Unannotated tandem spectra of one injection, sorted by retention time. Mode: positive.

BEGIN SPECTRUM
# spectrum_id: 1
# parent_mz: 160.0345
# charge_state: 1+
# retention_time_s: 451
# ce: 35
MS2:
40.8926   173
43.3358   176
44.5909   198
45.8815   208
50.7250   349
61.7569   185
63.3351   234
63.5777   188
74.4293   212
77.7106   204
87.7470   205
124.5462   195
143.3163   187
160.0341   1000
END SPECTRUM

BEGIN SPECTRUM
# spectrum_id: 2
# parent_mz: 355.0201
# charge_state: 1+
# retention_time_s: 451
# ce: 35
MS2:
95.8725   237
145.8242   235
189.0044   1000
206.7620   263
253.1044   657
318.8163   279
END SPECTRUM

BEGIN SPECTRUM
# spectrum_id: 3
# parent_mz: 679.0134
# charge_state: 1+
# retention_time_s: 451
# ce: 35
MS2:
104.9921   659
186.9952   783
268.9982   1000
351.0011   104
433.0038   318
515.0068   33
END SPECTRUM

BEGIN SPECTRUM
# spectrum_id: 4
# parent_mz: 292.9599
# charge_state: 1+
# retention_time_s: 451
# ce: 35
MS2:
128.9531   1000
END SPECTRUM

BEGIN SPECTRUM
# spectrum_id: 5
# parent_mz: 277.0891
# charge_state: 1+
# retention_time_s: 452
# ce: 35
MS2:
46.2576   198
50.7255   449
57.1886   204
57.2468   188
59.5191   206
61.8076   203
63.2074   203
66.8511   251
66.8530   215
73.1616   196
85.8987   228
94.5077   206
97.8305   187
178.2914   800
277.0887   1000
END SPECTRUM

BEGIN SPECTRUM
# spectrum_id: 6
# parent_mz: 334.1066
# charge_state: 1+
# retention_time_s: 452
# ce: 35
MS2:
128.9532   68
169.9857   34
170.1001   1000
END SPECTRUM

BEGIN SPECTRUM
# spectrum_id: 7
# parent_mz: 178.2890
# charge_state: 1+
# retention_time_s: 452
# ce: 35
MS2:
42.0337   441
58.0649   566
61.9107   420
65.0841   462
88.0212   454
91.0539   1000
134.1048   390
END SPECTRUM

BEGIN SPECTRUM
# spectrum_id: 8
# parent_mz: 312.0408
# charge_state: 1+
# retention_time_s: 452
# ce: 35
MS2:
148.0341   1000
189.0043   45
END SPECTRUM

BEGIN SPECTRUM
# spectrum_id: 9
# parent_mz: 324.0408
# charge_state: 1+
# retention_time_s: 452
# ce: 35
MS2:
160.0343   1000
END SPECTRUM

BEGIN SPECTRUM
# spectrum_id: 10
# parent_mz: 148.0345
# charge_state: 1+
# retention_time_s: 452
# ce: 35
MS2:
41.9629   144
50.9926   105
52.9191   121
62.9813   196
77.8867   109
84.0502   131
84.0531   105
134.8978   120
140.0192   128
148.0341   1000
END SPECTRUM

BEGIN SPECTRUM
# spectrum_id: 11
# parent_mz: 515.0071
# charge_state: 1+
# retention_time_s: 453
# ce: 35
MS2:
104.9922   1000
186.9953   794
268.9984   937
END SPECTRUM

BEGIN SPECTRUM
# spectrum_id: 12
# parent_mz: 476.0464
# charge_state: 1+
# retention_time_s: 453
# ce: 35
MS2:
148.0341   1000
230.0372   37
312.0404   112
END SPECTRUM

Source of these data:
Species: Homo sapiens
Mass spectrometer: Thermo Orbitrap Fusion Lumos Tribrid
Clinical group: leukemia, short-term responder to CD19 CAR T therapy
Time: day 28 after CAR T infusion
Method: HILIC positive
Treatment: CD19 CAR T cell therapy
Material: bone marrow serum
This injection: sample source: Bone marrow serum
Title: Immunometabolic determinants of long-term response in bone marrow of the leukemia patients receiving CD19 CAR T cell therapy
